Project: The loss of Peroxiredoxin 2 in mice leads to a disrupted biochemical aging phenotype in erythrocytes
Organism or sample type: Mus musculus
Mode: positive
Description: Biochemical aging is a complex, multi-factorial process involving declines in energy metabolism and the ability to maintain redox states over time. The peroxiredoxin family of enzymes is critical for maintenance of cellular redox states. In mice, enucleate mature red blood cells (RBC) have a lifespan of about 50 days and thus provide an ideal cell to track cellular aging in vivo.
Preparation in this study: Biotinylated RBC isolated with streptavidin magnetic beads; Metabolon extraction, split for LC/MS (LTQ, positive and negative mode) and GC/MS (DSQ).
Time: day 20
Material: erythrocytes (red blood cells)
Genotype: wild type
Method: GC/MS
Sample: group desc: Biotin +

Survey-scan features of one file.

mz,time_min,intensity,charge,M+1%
169.0,3.89,8.1e5,1,12
100.0,3.89,7.4e5,1,15
70.1,3.89,6.5e5,-,-
71.1,3.89,6.0e5,-,-
182.4,3.89,3.5e5,-,-
114.2,3.89,3.1e5,-,-
86.1,3.89,6.0e6,1,7
126.0,3.89,2.1e6,1,9
69.0,3.89,2.0e6,-,-
57.2,3.89,1.3e6,-,-
85.1,3.89,1.2e6,-,-
78.1,3.89,7.1e5,1,7
169.2,3.89,7.1e5,1,14
105.1,3.90,3.2e5,-,-
281.1,3.91,4.0e5,1,28
129.1,3.96,4.9e5,1,12
75.0,3.96,9.1e5,-,-
126.1,4.03,8.8e5,1,13
71.2,4.03,3.7e5,-,-
72.1,4.04,3.4e6,-,-
58.1,4.04,9.1e5,-,-
86.1,4.04,8.3e5,-,-
56.1,4.04,6.2e5,-,-
70.1,4.04,4.1e5,-,-
73.0,4.09,2.2e7,1,8
147.1,4.09,1.8e7,1,15
174.1,4.09,4.2e6,1,15
262.2,4.09,3.6e6,1,29
151.1,4.09,3.4e6,1,13
77.0,4.09,2.9e6,1,8
146.0,4.09,2.0e6,-,-
100.0,4.09,1.9e6,1,11
72.0,4.09,1.6e6,-,-
266.1,4.09,1.6e6,1,30
131.0,4.09,1.5e6,-,-
221.1,4.09,1.2e6,1,24
168.2,4.09,7.4e5,1,13
158.0,4.09,6.3e5,1,18
133.1,4.09,6.3e5,-,-
59.1,4.09,6.1e5,-,-
150.1,4.09,6.1e5,-,-
117.0,4.09,5.3e5,-,-
145.1,4.09,4.6e5,-,-
115.0,4.09,4.4e5,-,-
71.1,4.09,3.9e5,-,-
135.1,4.09,3.6e5,-,-
261.3,4.09,3.4e5,-,-
224.1,4.09,3.3e5,1,25
76.1,4.09,5.0e5,-,-
132.1,4.09,4.2e5,-,-
173.2,4.09,4.0e5,-,-
167.7,4.09,3.7e5,-,-
58.1,4.09,3.3e5,-,-
70.0,4.09,3.1e5,-,-
207.1,4.16,1.5e6,1,22
86.1,4.22,1.0e6,1,7
72.1,4.22,3.1e5,-,-
72.5,4.25,3.6e5,-,-
207.1,4.32,1.4e6,1,22
174.2,4.34,7.2e5,-,-
130.1,4.34,7.2e5,-,-
116.0,4.36,9.6e5,-,-
192.2,4.36,8.7e5,-,-
145.1,4.36,5.1e5,-,-
87.0,4.36,3.5e5,-,-
73.0,4.37,2.4e7,1,9
147.1,4.37,2.1e7,1,13
117.0,4.37,1.6e7,1,9
191.1,4.37,3.5e6,-,-
190.2,4.37,3.1e6,-,-
66.1,4.37,2.2e6,-,-
72.1,4.37,1.8e6,-,-
133.0,4.37,1.4e6,1,14
59.1,4.37,1.1e6,-,-
145.6,4.37,1.1e6,-,-
131.0,4.37,1.1e6,-,-
58.1,4.37,7.0e5,-,-
219.1,4.37,6.6e5,-,-
88.1,4.37,6.4e5,-,-
55.1,4.37,5.9e5,-,-
115.1,4.37,5.5e5,-,-
71.1,4.37,5.1e5,-,-
101.0,4.37,3.9e5,-,-
67.0,4.37,3.7e5,1,7
193.2,4.37,3.7e5,1,16
52.1,4.37,3.6e5,-,-
189.2,4.37,3.3e5,-,-
57.1,4.37,3.1e5,-,-
221.2,4.43,7.2e5,1,15
272.1,4.47,7.8e5,1,21
73.0,4.47,1.6e7,1,8
147.1,4.47,3.3e6,1,15
103.0,4.47,3.2e6,1,10
192.1,4.47,2.5e6,1,17
77.0,4.47,1.6e6,1,10
72.0,4.47,1.4e6,-,-
188.2,4.47,7.7e5,1,22
100.1,4.47,4.7e5,-,-
242.1,4.47,4.1e5,1,27
56.1,4.47,4.0e5,-,-
